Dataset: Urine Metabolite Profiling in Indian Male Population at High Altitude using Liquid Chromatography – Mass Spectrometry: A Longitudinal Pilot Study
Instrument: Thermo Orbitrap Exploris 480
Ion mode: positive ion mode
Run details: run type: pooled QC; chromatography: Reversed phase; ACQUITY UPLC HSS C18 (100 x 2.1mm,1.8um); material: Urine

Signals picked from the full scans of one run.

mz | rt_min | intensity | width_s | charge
440.1488 | 1.74 | 8.9e6 | 6 | 1
455.2114 | 1.74 | 8.0e6 | 8 | 1
484.2150 | 1.74 | 6.7e6 | 5 | -
171.1128 | 1.74 | 6.6e6 | 10 | -
154.0498 | 1.74 | 5.9e6 | 4 | -
136.0617 | 1.74 | 5.9e6 | 6 | -
157.0607 | 1.74 | 5.2e6 | 9 | -
115.0865 | 1.74 | 4.7e6 | 9 | -
506.2455 | 1.74 | 3.6e6 | 7 | -
212.1030 | 1.76 | 1.5e7 | 13 | 1
315.1775 | 1.76 | 1.0e7 | 12 | 1
210.0761 | 1.76 | 7.9e6 | 7 | -
520.1418 | 1.76 | 5.5e6 | 6 | -
159.0916 | 1.76 | 5.5e6 | 6 | -
248.1031 | 1.76 | 4.0e6 | 5 | -
202.0710 | 1.76 | 3.8e6 | 21 | -
438.1907 | 1.76 | 2.6e6 | 10 | -
112.0756 | 1.77 | 2.2e7 | 7 | -
136.0390 | 1.77 | 4.5e6 | 5 | -
332.0910 | 1.77 | 4.4e6 | 7 | -
166.0974 | 1.77 | 4.2e6 | 8 | -
290.1346 | 1.79 | 9.6e6 | 25 | 1
145.0495 | 1.79 | 8.9e6 | 5 | -
112.0393 | 1.79 | 4.2e6 | 8 | -
178.0532 | 1.79 | 3.7e6 | 8 | -
152.0318 | 1.79 | 3.0e6 | 6 | -
242.0457 | 1.81 | 1.4e7 | 7 | 1
160.1332 | 1.81 | 6.4e6 | 7 | -
162.0583 | 1.81 | 4.0e6 | 7 | -
258.0196 | 1.81 | 3.8e6 | 9 | -
145.0318 | 1.81 | 3.6e6 | 7 | -
169.0351 | 1.81 | 3.2e6 | 7 | -
245.1858 | 1.81 | 2.9e6 | 5 | -
509.2279 | 1.81 | 2.7e6 | 13 | 2
240.1229 | 1.81 | 2.5e6 | 7 | -
136.0393 | 1.82 | 1.3e7 | 6 | -
138.0913 | 1.82 | 7.6e6 | 6 | -
375.1147 | 1.82 | 7.4e6 | 29 | -
190.1437 | 1.82 | 3.3e6 | 7 | -
322.0389 | 1.84 | 6.7e6 | 9 | 1
